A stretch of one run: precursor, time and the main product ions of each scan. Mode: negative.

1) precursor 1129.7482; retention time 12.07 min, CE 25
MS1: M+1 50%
strong (>30%): 283.2433 327.2331 1129.7494
medium (5-30%): 112.9843 229.1962 281.2488 611.4659
weak (<5%): 129.9792 276.1628 297.2202 558.7482 897.0479 943.6813 969.4213

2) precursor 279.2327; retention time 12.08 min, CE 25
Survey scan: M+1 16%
strong (>30%): 279.2329
medium (5-30%): 279.1625
weak (<5%): 279.1277 279.1945 279.2045

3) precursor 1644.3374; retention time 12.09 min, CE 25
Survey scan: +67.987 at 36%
strong (>30%): 771.6392 772.6411 797.6552 798.6577
medium (5-30%): 78.6740 78.9580 168.0430 301.2091 639.9691 772.9975
weak (<5%): 93.3703 116.1546 325.2145 359.9222

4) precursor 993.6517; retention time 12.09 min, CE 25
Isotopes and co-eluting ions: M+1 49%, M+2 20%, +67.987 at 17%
strong (>30%): 112.9846
medium (5-30%): 180.9722 797.6542

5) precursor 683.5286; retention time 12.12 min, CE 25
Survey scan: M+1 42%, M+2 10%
strong (>30%): 255.2339 281.2496 301.2163
medium (5-30%): 317.0708 363.3100 466.4430

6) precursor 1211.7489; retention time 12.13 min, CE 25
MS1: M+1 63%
strong (>30%): 152.9949 1211.7471
medium (5-30%): 78.9579 279.2334 281.2486 301.2026 301.2428 305.2494 415.2249 433.2358 459.2574 593.2278 721.4852 855.4558
weak (<5%): 391.4536 619.0060 630.7214 678.6304

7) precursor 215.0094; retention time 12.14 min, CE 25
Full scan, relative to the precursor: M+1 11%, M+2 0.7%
strong (>30%): 215.0092
weak (<5%): 214.9609 214.9702 215.0585 215.1279

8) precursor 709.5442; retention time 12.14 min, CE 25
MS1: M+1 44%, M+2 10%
strong (>30%): 281.2489 663.6141
medium (5-30%): 89.0234 144.9118 263.0845 279.2331 282.2500 283.2648 291.8855

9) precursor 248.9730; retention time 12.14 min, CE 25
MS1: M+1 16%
strong (>30%): 248.9729
medium (5-30%): 112.9845
weak (<5%): 154.9730

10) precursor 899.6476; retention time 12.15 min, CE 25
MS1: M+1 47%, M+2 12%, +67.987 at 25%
strong (>30%): 112.9846
medium (5-30%): 771.6396

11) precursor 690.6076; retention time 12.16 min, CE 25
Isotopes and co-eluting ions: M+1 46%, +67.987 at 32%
strong (>30%): 644.5938
medium (5-30%): 388.3583
weak (<5%): 110.9491 437.3950 558.8983 614.5894

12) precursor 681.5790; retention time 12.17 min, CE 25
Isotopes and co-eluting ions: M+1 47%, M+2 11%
strong (>30%): 87.0073 121.0258 202.8890 301.2314 396.9174 414.2221

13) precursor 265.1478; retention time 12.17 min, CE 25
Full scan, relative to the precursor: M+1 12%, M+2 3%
strong (>30%): 265.1477
medium (5-30%): 96.9590

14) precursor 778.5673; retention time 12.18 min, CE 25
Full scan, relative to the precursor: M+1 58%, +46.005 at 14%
strong (>30%): 115.9197 158.9746
medium (5-30%): 100.9329 112.9847 159.8925 255.2331 303.2325 718.5361 778.5764
weak (<5%): 99.9248 301.2061 331.2639

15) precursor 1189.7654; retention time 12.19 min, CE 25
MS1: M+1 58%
strong (>30%): 152.9950 1189.7649
medium (5-30%): 78.9579 279.2326 281.2486 415.2254 417.2401 433.2375 434.2385 435.2515 697.4820
weak (<5%): 171.0058 280.2368 416.2300 571.2437 699.4930

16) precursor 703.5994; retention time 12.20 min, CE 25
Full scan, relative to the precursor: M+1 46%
strong (>30%): 84.0079 618.5836
medium (5-30%): 83.0237 301.2315 362.3434
weak (<5%): 88.0216

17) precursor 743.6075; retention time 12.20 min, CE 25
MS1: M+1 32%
strong (>30%): 743.6083
medium (5-30%): 140.0108 279.2323
weak (<5%): 78.9579 89.0519 123.0108 160.1733 161.0007 185.8971 227.8092 237.8053 255.2308 280.2357 283.2628 284.2682 287.7818 301.2075 301.2390

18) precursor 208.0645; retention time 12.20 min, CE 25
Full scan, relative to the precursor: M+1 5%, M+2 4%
strong (>30%): 208.0643
weak (<5%): 79.9563 103.9190 164.1065 168.0618

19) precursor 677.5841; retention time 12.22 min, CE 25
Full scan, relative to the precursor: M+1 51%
strong (>30%): 84.0079 592.5688
medium (5-30%): 83.0238 301.2295 336.3264
weak (<5%): 82.9533 390.1347 602.7380

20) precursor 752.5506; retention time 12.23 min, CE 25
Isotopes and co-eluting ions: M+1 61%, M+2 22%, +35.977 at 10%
strong (>30%): 115.9197 158.9746
medium (5-30%): 100.9325

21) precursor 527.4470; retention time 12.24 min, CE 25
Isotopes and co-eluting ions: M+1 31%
strong (>30%): 527.4468
weak (<5%): 131.8586 301.2088 301.2447

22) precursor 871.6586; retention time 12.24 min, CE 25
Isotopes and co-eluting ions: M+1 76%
strong (>30%): 811.6702
medium (5-30%): 112.9848 168.0421 301.2349
weak (<5%): 226.7432 297.9560 308.9918 641.5538 787.9911

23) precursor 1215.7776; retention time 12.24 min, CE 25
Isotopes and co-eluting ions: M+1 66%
strong (>30%): 152.9950 279.2332 1215.7821
medium (5-30%): 78.9579 110.9524 260.3277 281.2484 301.2394 307.2629 362.8299 415.2274 433.2350 435.2522 461.2653 697.4839 697.8824 723.4967 1036.7166

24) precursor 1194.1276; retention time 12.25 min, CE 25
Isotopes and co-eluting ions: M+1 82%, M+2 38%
strong (>30%): 1194.1289
medium (5-30%): 301.2237 618.5699
weak (<5%): 112.9838 152.9952 351.9259 473.2502 839.5651 1176.1040

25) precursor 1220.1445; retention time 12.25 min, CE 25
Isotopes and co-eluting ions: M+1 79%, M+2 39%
strong (>30%): 1220.1456
medium (5-30%): 82.5020 99.5503 476.4856 691.9542

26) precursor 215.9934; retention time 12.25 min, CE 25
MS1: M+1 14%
strong (>30%): 215.9933
weak (<5%): 144.0079

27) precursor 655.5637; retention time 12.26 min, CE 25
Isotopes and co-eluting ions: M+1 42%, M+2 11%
strong (>30%): 75.2469 108.1649 118.3764 352.5552 589.3997

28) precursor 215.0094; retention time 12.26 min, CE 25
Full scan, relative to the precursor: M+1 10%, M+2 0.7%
strong (>30%): 215.0093
weak (<5%): 214.9603 215.1274

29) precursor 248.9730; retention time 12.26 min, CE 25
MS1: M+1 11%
strong (>30%): 248.9729
weak (<5%): 112.9847

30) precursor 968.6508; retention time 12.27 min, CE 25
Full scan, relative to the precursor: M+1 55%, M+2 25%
strong (>30%): 115.9197 158.9746
medium (5-30%): 100.9328 112.9841 301.2309
weak (<5%): 99.9249 180.9730

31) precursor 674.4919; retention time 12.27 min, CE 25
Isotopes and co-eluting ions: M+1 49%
strong (>30%): 80.9157
medium (5-30%): 78.9174 301.2350
weak (<5%): 242.2976 462.9602

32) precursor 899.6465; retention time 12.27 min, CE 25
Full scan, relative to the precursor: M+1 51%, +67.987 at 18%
strong (>30%): 112.9846
medium (5-30%): 89.0234 771.6333
weak (<5%): 268.7491 301.2261 358.9797 557.3917

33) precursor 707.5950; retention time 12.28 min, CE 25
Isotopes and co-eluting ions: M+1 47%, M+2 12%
strong (>30%): 112.9846
medium (5-30%): 113.9884 301.2337
weak (<5%): 344.9901

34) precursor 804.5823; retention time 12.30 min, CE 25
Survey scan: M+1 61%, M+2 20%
strong (>30%): 115.9197 158.9747
medium (5-30%): 100.9326 281.2483 744.5510
weak (<5%): 99.9246 255.2330

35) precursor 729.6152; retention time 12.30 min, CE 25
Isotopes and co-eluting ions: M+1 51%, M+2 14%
strong (>30%): 84.0080 644.5991
medium (5-30%): 82.9530 83.0240 301.2158 388.3592
weak (<5%): 390.3697 614.5924

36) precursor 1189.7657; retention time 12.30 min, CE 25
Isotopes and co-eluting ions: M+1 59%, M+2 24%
strong (>30%): 152.9950 279.2327 1189.7645
medium (5-30%): 78.9578 171.0057 280.2363 281.2484 283.2632 415.2255 417.2388 433.2365 435.2510 697.4828 699.4944
weak (<5%): 301.2310 434.2383

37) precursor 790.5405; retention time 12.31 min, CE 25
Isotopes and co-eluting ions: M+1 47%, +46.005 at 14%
strong (>30%): 144.9910 283.2696 327.2329 790.5327
medium (5-30%): 125.0961 140.0107 145.0491 145.0861 229.1950 255.2331 283.2361 301.2314 480.3098 670.5159 744.5214 761.9290 772.4767
weak (<5%): 513.5344

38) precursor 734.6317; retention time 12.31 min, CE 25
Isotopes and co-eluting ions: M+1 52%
strong (>30%): 89.0233
medium (5-30%): 87.0076 88.0028 301.2317
weak (<5%): 112.9847

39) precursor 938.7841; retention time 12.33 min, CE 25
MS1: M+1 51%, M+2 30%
strong (>30%): 221.1542 236.1050 293.1762
medium (5-30%): 112.9846 128.9588 220.1469 279.2338 896.5035
weak (<5%): 129.0194 228.9048 261.0969 301.2029 402.4387 533.7886 591.7692 696.8407 909.7016

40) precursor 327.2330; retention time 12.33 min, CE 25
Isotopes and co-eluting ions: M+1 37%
strong (>30%): 283.2431 301.2391 327.2294
medium (5-30%): 75.0071 77.9563 110.0547 122.8307 301.1978

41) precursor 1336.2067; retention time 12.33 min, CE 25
strong (>30%): 644.6002
medium (5-30%): 99.1386 301.2217 568.4599 903.9032

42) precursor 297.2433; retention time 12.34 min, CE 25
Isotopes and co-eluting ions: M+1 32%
strong (>30%): 297.2430
medium (5-30%): 297.2083
weak (<5%): 297.1682

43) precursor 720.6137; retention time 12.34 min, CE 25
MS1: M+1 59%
strong (>30%): 75.0077
medium (5-30%): 76.9655 126.9043 150.9479 231.2944 271.7911 361.1048 575.6633

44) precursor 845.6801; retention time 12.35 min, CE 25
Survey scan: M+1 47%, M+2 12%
strong (>30%): 785.6541
medium (5-30%): 168.0423

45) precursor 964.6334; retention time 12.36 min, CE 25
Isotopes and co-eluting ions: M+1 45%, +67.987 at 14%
strong (>30%): 112.9846
medium (5-30%): 180.9718 301.2137

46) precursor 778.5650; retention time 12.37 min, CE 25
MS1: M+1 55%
strong (>30%): 115.9197 158.9747
medium (5-30%): 100.9324 255.2326 718.5389
weak (<5%): 303.2335

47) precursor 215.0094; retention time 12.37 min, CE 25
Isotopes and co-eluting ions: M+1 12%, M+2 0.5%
strong (>30%): 215.0094
weak (<5%): 215.0587 215.1277

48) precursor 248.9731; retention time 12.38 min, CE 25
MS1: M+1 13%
strong (>30%): 248.9730
weak (<5%): 112.9846

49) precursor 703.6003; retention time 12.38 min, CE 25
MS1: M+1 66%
strong (>30%): 84.0080 618.5851
medium (5-30%): 82.9533 83.0238 135.0887 144.9169 177.0886 364.3562 464.6644 471.7940

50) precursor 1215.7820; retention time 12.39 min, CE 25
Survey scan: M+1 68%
strong (>30%): 152.9950 279.2331 1215.7834
medium (5-30%): 78.9578 171.0057 231.2939 281.2486 307.2638 415.2254 433.2365 434.2372 435.2537 461.2678 697.4801 723.4986 725.5110
weak (<5%): 463.2704 545.3669

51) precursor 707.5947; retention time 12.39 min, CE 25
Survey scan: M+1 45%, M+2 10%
strong (>30%): 87.0076 112.9845
medium (5-30%): 88.0028 110.9468 301.2020 301.2340

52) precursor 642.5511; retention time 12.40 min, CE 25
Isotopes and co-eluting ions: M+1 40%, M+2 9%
strong (>30%): 230.1062 596.5469
medium (5-30%): 110.9450 199.9776 234.0305 265.1605 301.2331 324.1305 338.7747 365.6760 609.6224

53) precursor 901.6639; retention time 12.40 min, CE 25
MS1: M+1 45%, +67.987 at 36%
strong (>30%): 112.9847
medium (5-30%): 773.6594
weak (<5%): 422.2937 833.5148

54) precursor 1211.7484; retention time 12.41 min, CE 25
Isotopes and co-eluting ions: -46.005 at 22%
strong (>30%): 152.9949 1211.7450
medium (5-30%): 78.9578 112.9845 279.2321 281.2466 305.2484 415.2255 433.2379 593.2332 721.4838 721.7794 855.4530
weak (<5%): 83.9060 259.8003

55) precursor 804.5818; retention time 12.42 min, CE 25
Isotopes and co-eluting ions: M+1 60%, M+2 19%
strong (>30%): 115.9197 158.9746
medium (5-30%): 100.9323 255.2325 281.2483 744.5529
weak (<5%): 279.2330 280.2364

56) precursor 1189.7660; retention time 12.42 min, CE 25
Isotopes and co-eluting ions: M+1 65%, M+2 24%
strong (>30%): 152.9950 279.2328 1189.7666
medium (5-30%): 78.9579 171.0059 281.2486 283.2641 415.2264 417.2411 433.2361 435.2513 697.4807 699.4935
weak (<5%): 280.2379 419.2588 434.2433 437.2664

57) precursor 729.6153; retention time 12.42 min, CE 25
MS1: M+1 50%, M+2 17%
strong (>30%): 84.0080 644.5997
medium (5-30%): 83.0241 297.9298 301.2187 312.2661 388.3601

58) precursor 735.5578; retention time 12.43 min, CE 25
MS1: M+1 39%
strong (>30%): 89.0233
medium (5-30%): 84.9396 97.9100 112.9849 118.8868 197.2544 301.2188 305.2491 335.1633

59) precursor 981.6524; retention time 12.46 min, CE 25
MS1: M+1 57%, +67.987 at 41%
strong (>30%): 112.9846
medium (5-30%): 180.9725 785.6542
weak (<5%): 301.2260

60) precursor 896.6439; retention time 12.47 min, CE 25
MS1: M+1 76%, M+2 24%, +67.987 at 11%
strong (>30%): 112.9845
medium (5-30%): 94.9242 228.9117 247.2784 331.2653 519.6804 744.1805 836.6522

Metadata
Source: Mus musculus
Instrument: Thermo Q Exactive Plus Orbitrap
Method: negative mode, reversed phase C18
Material: liver
Treatment: 24 h fasting, no NAC
Genotype: wild type
Sample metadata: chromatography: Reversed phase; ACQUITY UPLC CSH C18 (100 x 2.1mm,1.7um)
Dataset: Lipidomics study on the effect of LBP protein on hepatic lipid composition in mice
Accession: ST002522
